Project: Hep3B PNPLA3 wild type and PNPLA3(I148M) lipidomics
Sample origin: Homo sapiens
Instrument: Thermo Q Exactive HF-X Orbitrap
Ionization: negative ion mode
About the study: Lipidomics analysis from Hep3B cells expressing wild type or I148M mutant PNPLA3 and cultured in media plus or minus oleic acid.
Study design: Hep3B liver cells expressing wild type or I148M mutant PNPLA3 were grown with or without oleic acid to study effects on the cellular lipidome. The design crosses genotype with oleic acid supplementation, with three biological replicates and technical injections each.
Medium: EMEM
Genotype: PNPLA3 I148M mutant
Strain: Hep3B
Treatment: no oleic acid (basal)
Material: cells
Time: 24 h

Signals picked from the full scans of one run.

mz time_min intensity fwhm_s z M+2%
795.5879 8.97 2.2e5 29 1 -
843.5034 8.97 1.7e5 6 - -
1257.7312 8.97 1.1e5 8 - -
211.0971 8.97 4.6e4 14 - -
831.5053 8.97 4.4e4 9 - -
535.0555 8.97 4.1e4 16 - -
710.4769 8.99 5.6e4 10 - -
849.4946 8.99 4.6e4 7 - -
843.5573 8.99 4.3e4 6 - -
661.5192 9.00 4.0e4 6 - -
923.4962 9.02 6.0e4 7 - -
348.9540 9.02 5.5e4 11 - -
760.5145 9.02 5.3e4 11 - -
1354.7840 9.04 9.8e4 6 1 34
218.8775 9.04 3.9e4 12 - -
520.9104 9.05 4.8e4 13 - -
297.0590 9.05 3.6e4 13 - -
314.1122 9.07 6.2e4 22 - -
834.5092 9.07 6.1e4 8 1 -
691.5554 9.07 5.5e4 8 - -
816.5383 9.07 5.1e4 15 1 -
815.5607 9.08 4.7e4 9 - -
446.9058 9.08 4.4e4 23 - -
514.8932 9.08 3.5e4 14 - -
718.5744 9.10 1.2e5 10 - -
212.9644 9.10 4.3e4 43 - -
806.4978 9.11 1.6e5 8 - -
891.5203 9.11 4.6e4 7 - -
256.9548 9.11 3.4e4 13 - -
702.5873 9.14 1.3e5 31 1 -
326.1874 9.14 3.6e4 14 - -
790.4854 9.16 2.0e5 15 1 22
749.5980 9.16 1.8e5 33 1 -
1151.7055 9.16 1.1e5 6 1 -
767.4873 9.16 1.0e5 6 1 -
662.4763 9.19 2.1e5 14 - -
858.4733 9.19 8.0e4 13 1 -
1423.0477 9.19 5.5e4 5 1 -
926.4611 9.19 4.4e4 14 - -
745.1819 9.19 4.3e4 5 - -
299.2590 9.19 3.7e4 9 - -
701.5842 9.20 2.7e5 52 - -
859.5299 9.20 5.2e4 14 - -
401.0824 9.20 4.7e4 19 - -
852.4553 9.20 4.0e4 14 - -
1012.4861 9.20 3.4e4 6 - -
295.2277 9.20 3.4e4 42 - -
564.4033 9.22 5.7e4 7 - -
359.0707 9.22 5.3e4 45 - -
739.6531 9.22 3.7e4 6 - -
784.5182 9.22 3.7e4 15 - -
769.5060 9.23 2.1e5 8 1 -
663.4796 9.23 1.0e5 13 - -
875.5078 9.23 9.1e4 11 1 -
802.4641 9.23 7.1e4 4 - -
943.4954 9.23 7.0e4 13 - -
842.5554 9.23 5.9e4 25 - -
745.9337 9.23 4.6e4 5 - -
1446.1007 9.23 4.1e4 7 - -
794.5568 9.25 1.1e5 14 - -
716.5315 9.25 8.7e4 9 1 -
920.4428 9.25 3.9e4 5 - -
657.4984 9.26 1.3e5 8 1 -
793.5422 9.26 3.6e4 15 - -
844.5709 9.28 5.6e4 13 - -
794.5013 9.28 4.0e4 6 - -
778.5150 9.29 2.7e5 5 1 23
916.5328 9.29 5.6e4 12 - -
868.5703 9.31 6.1e4 17 1 -
559.4003 9.31 5.0e4 7 - -
242.9944 9.31 4.5e4 27 - -
634.4456 9.31 4.4e4 8 - -
605.4512 9.31 3.9e4 10 - -
678.4714 9.32 3.9e4 13 - -
692.4667 9.34 7.5e4 5 - -
430.0690 9.35 6.5e4 19 - -
756.4822 9.37 6.7e4 9 - -
256.9550 9.37 4.0e4 20 - -
744.4843 9.37 3.9e4 22 - -
831.5042 9.38 8.7e4 6 1 -
775.6180 9.38 5.6e4 28 - -
791.6136 9.38 5.3e4 24 - -
917.5368 9.38 3.6e4 7 - -
1287.7431 9.40 1.3e5 5 1 18
940.5678 9.40 1.1e5 5 - -
829.4832 9.40 7.4e4 5 - -
1085.4835 9.40 6.3e4 15 1 -
1011.4809 9.40 6.2e4 18 - -
730.4671 9.40 5.0e4 15 - -
818.5084 9.40 4.8e4 24 - -
839.5461 9.40 4.0e4 16 - -
797.5346 9.41 2.7e5 12 - -
689.4958 9.41 1.3e5 14 - -
1017.4940 9.41 1.1e5 7 1 -
804.5200 9.41 1.0e5 7 1 -
918.5471 9.41 6.6e4 11 - -
409.3110 9.41 4.5e4 24 - -
1086.6802 9.43 1.1e5 5 1 -
229.1078 9.43 3.4e4 14 - -
924.5759 9.44 5.9e4 17 1 -
754.5033 9.46 1.5e5 7 1 -
871.5489 9.46 7.6e4 6 1 -
933.5360 9.46 6.2e4 5 - -
1363.0358 9.46 3.6e4 22 - -
280.9830 9.47 6.5e4 12 - -
866.5162 9.49 1.4e5 12 1 -
742.5488 9.49 1.4e5 9 1 -
884.4882 9.49 1.1e5 21 1 -
908.4860 9.49 4.1e4 9 - -
688.4918 9.50 2.4e5 23 - -
975.5216 9.50 1.0e5 9 1 -
226.9655 9.50 5.3e4 34 - -
952.4761 9.50 5.1e4 24 1 -
934.5050 9.50 5.1e4 12 - -
878.4714 9.50 4.8e4 17 - -
344.9789 9.52 6.6e4 24 - -
369.3373 9.52 4.6e4 10 - -
1043.5091 9.54 4.2e4 7 - -
782.4982 9.55 1.0e5 8 1 -
783.5865 9.55 4.4e4 14 - -
794.5009 9.55 3.8e4 11 - -
721.5504 9.57 2.0e5 13 1 -
652.4558 9.57 1.2e5 14 1 -
896.4678 9.57 5.8e4 8 1 -
828.4796 9.58 1.2e5 10 1 -
786.5323 9.58 9.9e4 14 - -
813.5478 9.58 6.3e4 14 - -
781.5224 9.58 4.8e4 6 - -
666.4930 9.58 3.4e4 4 - -
733.5040 9.59 1.8e5 9 1 -
778.4643 9.59 8.4e4 5 - -
792.5400 9.59 7.6e4 14 1 -
203.0597 9.59 4.7e4 30 - -
632.3913 9.59 4.3e4 7 - -
815.5631 9.59 3.7e4 11 - -
806.4530 9.61 4.2e4 5 - -
730.5028 9.61 4.1e4 9 - -
795.5196 9.64 2.9e5 7 1 -
204.9398 9.64 3.5e4 8 - -
910.5029 9.66 7.0e4 14 - -
742.5460 9.66 4.5e4 5 - -
895.5357 9.67 5.9e4 11 - -
842.5162 9.68 2.4e5 14 1 -
871.5339 9.68 7.5e4 10 - -
356.1440 9.68 4.3e4 36 - -
333.0952 9.68 3.7e4 8 - -
773.5198 9.70 2.2e5 41 - -
827.5544 9.70 1.7e5 15 - -
952.2335 9.70 1.3e5 5 1 41
951.2347 9.70 1.2e5 6 - -
715.5109 9.70 9.3e4 7 - -
854.4962 9.70 8.9e4 5 - -
765.5291 9.70 5.6e4 5 - -
780.5189 9.72 9.8e4 11 - -
987.4755 9.73 1.5e5 6 1 -
681.6150 9.73 7.7e4 13 - -
297.2433 9.73 5.9e4 8 - -
1716.0435 9.75 2.6e5 4 1 45
299.9188 9.75 2.5e5 61 - -
1339.7346 9.75 2.0e5 9 1 -
793.5036 9.75 1.9e5 6 - -
1055.4638 9.75 1.3e5 4 - -
1587.0487 9.75 9.8e4 5 1 -
816.6069 9.75 9.6e4 18 - -
212.8813 9.75 8.9e4 11 - -
214.3798 9.75 8.8e4 5 - -
297.1621 9.75 6.8e4 7 - -
398.3717 9.75 5.4e4 12 - -
993.4929 9.76 3.1e5 7 1 -
747.6169 9.76 2.8e5 13 1 -
693.4712 9.76 2.6e5 7 1 -
1225.7408 9.76 1.9e5 6 1 -
794.5561 9.76 1.6e5 12 - -
727.6000 9.76 1.5e5 6 1 -
864.8806 9.76 1.3e5 5 - -
1595.0142 9.76 1.2e5 3 - -
573.4160 9.76 1.2e5 10 - -
743.6345 9.76 8.7e4 18 - -
1546.0705 9.76 7.6e4 3 - -
473.2822 9.77 2.2e5 12 1 -
804.4802 9.77 1.9e5 10 1 -
481.3322 9.77 1.9e5 16 - -
1742.0575 9.77 1.7e5 5 1 -
850.2466 9.77 1.2e5 4 - -
743.5955 9.77 1.1e5 13 1 -
860.5865 9.77 9.4e4 6 - -
732.4446 9.77 8.9e4 7 - -
839.6187 9.77 8.1e4 14 - -
242.1759 9.77 4.4e4 14 - -
829.5917 9.79 9.3e4 17 - -
1014.4958 9.79 8.9e4 10 - -
794.5023 9.79 8.9e4 12 - -
210.8835 9.79 8.5e4 14 - -
872.4667 9.79 7.0e4 6 - -
383.3530 9.79 4.8e4 24 - -
214.4003 9.81 1.8e5 13 - -
1768.0721 9.81 1.7e5 7 - -
765.5761 9.81 8.6e4 14 1 -
302.8279 9.81 7.1e4 12 - -
527.4663 9.81 4.9e4 13 - -
1770.0756 9.82 1.3e5 6 - -
883.0355 9.82 8.6e4 8 - -
221.1543 9.82 8.4e4 18 - -
761.5230 9.82 8.3e4 17 - -
482.3358 9.82 6.0e4 8 - -
900.5761 9.83 2.7e5 18 1 -
859.5840 9.83 2.0e5 12 1 -
1013.4922 9.83 1.8e5 9 - -
1081.4786 9.83 1.3e5 8 - -
884.0095 9.83 1.1e5 10 - -
1572.0821 9.83 9.1e4 7 1 -
774.4869 9.83 7.2e4 6 - -
220.8834 9.83 7.1e4 7 - -
302.8324 9.83 6.7e4 14 - -
239.0921 9.83 6.2e4 16 - -
737.5761 9.83 5.0e4 16 - -
1019.5083 9.85 3.0e5 9 1 23
884.4372 9.85 1.2e5 7 - -
220.8770 9.85 9.9e4 17 - -
812.5859 9.85 9.6e4 21 - -
1149.4660 9.85 7.9e4 8 - -
228.9053 9.85 6.7e4 15 - -
236.9298 9.85 5.8e4 16 - -
645.4978 9.85 5.3e4 4 - -
204.9400 9.85 4.5e4 10 - -
840.6210 9.85 3.7e4 8 - -
819.5187 9.87 2.1e5 9 1 -
1769.0773 9.87 1.9e5 7 - -
763.6039 9.87 1.8e5 18 - -
1087.4949 9.87 1.6e5 9 1 -
891.2379 9.87 8.2e4 8 - -
736.5890 9.87 6.9e4 8 - -
1155.4832 9.87 6.6e4 6 - -
220.8892 9.87 5.7e4 5 - -
715.5099 9.87 5.7e4 26 - -
719.5265 9.87 4.4e4 14 - -
968.5033 9.88 7.0e4 4 - -
221.1346 9.88 5.1e4 5 - -
771.5767 9.88 4.0e4 10 - -
841.6277 9.89 9.5e4 16 1 -
227.0921 9.89 5.9e4 23 - -
474.2854 9.89 5.2e4 6 - -
218.8776 9.89 3.9e4 11 - -
707.4669 9.91 6.2e4 7 - -
719.5368 9.91 5.1e4 10 - -
295.2277 9.91 4.1e4 10 - -
751.5233 9.91 3.8e4 6 - -
870.5854 9.91 3.8e4 11 - -
868.5317 9.92 1.5e5 21 - -
910.5053 9.92 5.4e4 8 - -
816.4358 9.92 4.3e4 7 - -
754.4644 9.94 1.5e5 7 1 -
872.4683 9.94 7.9e4 7 - -
800.4746 9.94 6.6e4 6 - -
822.4526 9.94 6.4e4 8 - -
850.4865 9.94 4.6e4 9 - -
718.4823 9.96 1.7e5 7 - -
760.5150 9.96 1.0e5 5 - -
430.0693 9.96 3.8e4 5 - -
763.5618 9.97 2.6e5 8 1 -
664.4772 9.97 6.2e4 7 - -
304.9137 9.97 4.0e4 6 - -
1005.5054 9.97 3.8e4 4 - -
738.5239 9.98 2.0e5 11 - -
816.5029 9.98 6.8e4 14 - -
384.9351 9.98 6.3e4 11 - -
936.5196 9.98 5.7e4 7 - -
316.9476 9.98 4.4e4 9 - -
356.1438 9.98 3.7e4 10 - -
780.4806 10.00 8.7e4 19 - -
676.4923 10.00 8.5e4 14 - -
312.1720 10.00 3.4e4 7 - -
300.0964 10.01 1.0e5 17 - -
329.0324 10.01 7.8e4 13 - -
766.5621 10.01 4.6e4 5 - -
830.4955 10.03 9.2e4 7 - -
232.9863 10.03 7.3e4 14 - -
215.1284 10.03 5.8e4 14 - -
863.5635 10.05 1.9e5 13 1 -
529.3895 10.05 8.0e4 5 - -
804.5026 10.05 7.7e4 5 - -
1297.7618 10.06 8.5e4 7 1 -
1109.6940 10.06 6.0e4 9 1 -
359.0708 10.06 4.1e4 10 - -
739.5246 10.06 3.6e4 10 - -
730.5482 10.07 1.5e5 9 1 -
1028.5069 10.07 1.2e5 11 - -
862.5605 10.09 3.0e5 12 - -
759.5623 10.09 2.6e5 9 1 -
926.5915 10.09 1.2e5 19 1 -
785.5352 10.09 9.0e4 7 - -
786.5366 10.09 8.2e4 12 - -
1580.0912 10.09 6.5e4 7 - -
878.5767 10.09 5.3e4 4 - -
242.1758 10.09 5.2e4 8 - -
960.5194 10.10 3.0e5 14 1 24
1604.0894 10.10 2.7e5 9 1 75
954.5023 10.10 2.0e5 13 1 -
244.9851 10.10 1.2e5 112 - -
1022.4906 10.10 1.0e5 10 - -
1096.4947 10.10 8.6e4 7 - -
1090.4779 10.10 7.7e4 10 - -
1068.7349 10.10 7.1e4 7 - -
782.5344 10.10 5.4e4 8 - -
206.3920 10.10 5.2e4 10 - -
271.2279 10.10 4.5e4 24 - -
440.4194 10.10 3.9e4 12 - -
845.5189 10.12 2.1e5 6 1 -
206.1415 10.12 1.0e5 12 - -
206.1357 10.12 9.5e4 14 - -
1029.5104 10.12 8.4e4 7 - -
908.5063 10.12 7.3e4 13 - -
1204.6429 10.12 7.2e4 12 - -
229.1443 10.12 4.8e4 21 - -
206.0128 10.12 4.3e4 7 - -
744.4986 10.12 4.2e4 4 - -
796.5174 10.13 2.0e5 12 - -
724.4924 10.13 9.6e4 12 - -
1672.0753 10.13 8.1e4 4 - -
1554.0723 10.13 6.4e4 8 - -
939.5276 10.13 6.0e4 12 - -
1058.6403 10.13 6.0e4 4 - -
817.6892 10.15 1.1e5 12 - -
831.6462 10.15 7.5e4 31 - -
818.6774 10.15 5.9e4 7 - -
269.2122 10.15 5.0e4 16 - -
1848.2110 10.16 1.4e5 8 1 86
814.5161 10.16 1.4e5 13 - -
1630.1053 10.16 1.1e5 9 1 61
841.6291 10.16 6.7e4 5 - -
816.5140 10.16 4.7e4 5 - -
854.5709 10.18 6.8e4 17 - -
248.9526 10.18 5.8e4 12 - -
227.0921 10.18 5.3e4 11 - -
795.5180 10.19 2.2e5 10 - -
830.5183 10.19 1.1e5 8 - -
462.3223 10.19 5.1e4 10 - -
918.5480 10.22 3.0e5 14 1 19
986.5353 10.24 8.6e4 14 - -
872.4677 10.25 2.2e5 6 1 -
1516.0359 10.25 1.8e5 8 1 76
866.4492 10.25 1.4e5 7 - -
736.1265 10.25 8.7e4 6 - -
940.4547 10.25 7.8e4 4 - -
872.5376 10.27 2.1e5 11 - -
1542.0567 10.27 1.5e5 18 1 44
824.6344 10.27 1.4e5 7 - -
736.8700 10.27 1.0e5 5 - -
1474.9903 10.27 9.8e4 4 - -
481.4622 10.27 9.6e4 18 - -
708.5182 10.27 9.1e4 8 - -
426.4040 10.27 5.2e4 9 - -
907.6191 10.28 1.6e5 11 - -
1500.0058 10.28 8.7e4 6 1 -
742.3514 10.28 7.4e4 4 - -
798.6502 10.28 7.2e4 4 - -
674.4765 10.30 2.2e5 10 1 -
203.0596 10.30 7.7e4 6 - -
551.4788 10.30 6.9e4 20 - -
297.1621 10.30 6.8e4 31 - -
681.6147 10.31 6.8e4 13 - -
702.5060 10.33 1.3e5 27 - -
762.8848 10.33 7.0e4 8 - -
686.4765 10.36 2.6e5 12 1 -
732.6249 10.36 2.0e5 15 - -
1527.0228 10.36 1.8e5 4 - -
927.5215 10.36 1.7e5 4 - -
815.5076 10.36 1.5e5 7 - -
892.4660 10.36 1.2e5 8 1 -
966.4697 10.36 9.7e4 9 - -
768.6821 10.36 9.1e4 7 - -
730.6574 10.36 8.4e4 13 - -
756.4072 10.36 8.3e4 5 - -
715.6129 10.36 7.7e4 28 - -
344.9789 10.36 7.1e4 33 - -
1519.0538 10.36 6.7e4 9 - -
474.2851 10.36 6.5e4 9 - -
832.6502 10.36 5.2e4 12 - -
694.4816 10.37 2.0e5 8 1 -
762.1149 10.37 9.8e4 8 - -
1526.0210 10.37 9.6e4 6 - -
876.4957 10.37 9.0e4 11 - -
730.5812 10.37 8.2e4 6 - -
1545.0706 10.37 6.0e4 5 - -
898.4821 10.39 2.9e5 6 1 -
815.6515 10.39 2.2e5 14 1 -
571.4691 10.39 1.1e5 5 - -
960.4556 10.39 9.3e4 4 - -
482.3351 10.39 6.9e4 18 - -
813.6342 10.39 4.3e4 5 - -
735.5814 10.40 2.4e5 19 - -
727.6004 10.40 1.5e5 16 - -
823.6232 10.40 1.0e5 12 1 -
544.4503 10.40 9.0e4 6 - -
771.5771 10.40 7.8e4 6 - -
839.6124 10.40 6.7e4 13 - -
226.9655 10.40 4.9e4 10 - -
699.6173 10.42 1.3e5 12 1 55
508.4732 10.42 1.2e5 7 - -
248.9525 10.42 6.7e4 13 - -
